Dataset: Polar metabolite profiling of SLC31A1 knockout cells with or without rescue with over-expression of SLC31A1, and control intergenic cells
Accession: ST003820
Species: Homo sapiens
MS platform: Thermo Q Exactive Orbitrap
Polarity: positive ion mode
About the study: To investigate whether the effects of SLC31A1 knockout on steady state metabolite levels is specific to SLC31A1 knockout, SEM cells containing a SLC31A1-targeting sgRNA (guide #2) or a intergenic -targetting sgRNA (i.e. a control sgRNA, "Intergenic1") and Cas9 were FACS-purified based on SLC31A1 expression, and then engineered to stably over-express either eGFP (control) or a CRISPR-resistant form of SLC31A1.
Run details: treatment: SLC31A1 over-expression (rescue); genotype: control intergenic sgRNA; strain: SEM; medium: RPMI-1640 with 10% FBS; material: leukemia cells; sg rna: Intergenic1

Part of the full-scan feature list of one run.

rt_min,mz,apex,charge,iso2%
10.37,147.076,6.8e6,1,-
10.37,185.056,4.8e6,1,-
10.56,231.098,6.3e6,1,-
10.56,254.087,3.2e6,1,-
10.67,188.176,1.1e7,1,-
10.72,74.096,1.3e7,1,-
10.75,263.124,6.7e6,1,-
10.77,336.023,2.6e6,1,9
10.91,104.071,3.5e6,-,-
10.91,184.048,3.1e6,-,-
10.93,171.113,4.2e6,1,-
10.96,706.226,3.3e6,-,-
10.96,705.940,2.8e6,1,-
10.99,136.062,8.8e6,-,-
11.04,212.095,3.4e7,1,4
11.04,618.199,2.6e6,-,-
11.07,508.003,8.1e7,1,3
11.07,529.972,2.6e7,1,15
11.07,570.999,1.3e7,1,16
11.07,617.949,4.0e6,-,-
11.07,706.083,3.7e6,-,-
11.07,618.074,3.6e6,-,-
11.23,405.009,6.1e6,1,3
11.23,422.036,3.5e6,1,-
11.25,140.082,1.2e7,-,-
11.28,157.170,5.0e6,-,-
11.28,247.094,3.8e6,1,-
11.28,180.050,3.6e6,1,-
11.31,291.130,8.0e6,1,-
11.36,136.062,2.4e7,1,-
11.36,709.935,7.4e6,-,-
11.39,203.150,7.0e6,1,-
11.39,709.792,4.8e6,1,-
11.39,827.923,4.1e6,-,-
11.44,305.098,1.3e7,1,2
11.44,327.080,9.0e6,1,2
11.44,350.156,5.8e6,1,-
11.47,362.119,4.5e6,1,-
11.49,242.642,1.0e7,2,-
11.49,710.078,6.6e6,-,-
11.49,828.090,5.7e6,-,-
11.49,828.257,5.5e6,-,-
11.49,710.221,5.0e6,-,-
11.49,118.086,4.8e6,-,-
11.49,828.424,3.6e6,-,-
11.49,710.365,3.3e6,-,-
11.55,277.103,5.5e6,1,-
11.97,613.159,1.3e7,1,9
12.00,123.040,2.7e6,1,14
12.14,484.976,1.1e7,1,3
12.14,502.003,7.5e6,1,3
12.14,506.944,4.0e6,1,15
12.14,547.972,3.5e6,1,16
12.22,189.160,3.9e6,1,-
12.43,483.992,5.8e6,1,3
12.57,116.071,6.8e6,1,2
12.59,133.097,6.1e6,1,-
12.76,146.165,6.9e6,1,-
12.76,144.102,4.4e6,1,-
12.78,161.128,1.0e7,1,1
13.08,523.998,5.6e6,1,4
13.46,74.096,6.2e6,-,-
13.46,246.181,3.0e6,1,-
13.60,74.096,8.3e6,-,-
13.60,218.186,2.9e6,1,-
13.63,130.086,4.7e6,1,-
13.65,155.127,1.3e7,-,-
13.65,147.113,9.0e6,1,-
13.65,137.103,6.6e6,-,-
13.73,344.059,3.3e7,1,2
13.73,322.077,3.0e7,1,2
13.73,367.135,1.1e7,1,2
13.73,360.033,5.8e6,1,7
13.73,304.066,2.9e6,1,-
13.87,74.096,8.4e6,-,-
13.92,136.062,4.3e6,-,-
14.08,175.119,3.2e8,1,-
14.08,176.116,4.7e6,1,-
14.19,185.127,6.1e7,-,-
14.19,184.124,2.8e6,-,-
14.19,158.092,2.8e6,-,-
14.22,113.107,3.1e6,1,-
14.22,130.097,2.8e6,-,-
14.49,74.096,6.7e6,-,-
14.68,74.096,5.9e6,-,-
14.79,132.102,5.6e6,-,-
15.06,113.107,2.6e6,-,-
15.14,74.096,6.2e6,-,-
15.58,132.102,6.0e6,-,-
15.61,74.096,6.0e6,-,-
15.71,74.096,6.5e6,-,-
16.07,74.096,5.9e6,-,-
16.48,74.096,5.9e6,-,-
16.50,132.102,5.4e6,-,-
16.59,72.081,3.1e6,-,-
16.83,72.081,3.3e6,-,-
17.13,72.081,3.8e6,-,-
17.21,89.107,3.5e6,-,-
17.32,118.086,4.1e6,-,-
17.41,146.165,2.0e7,1,-
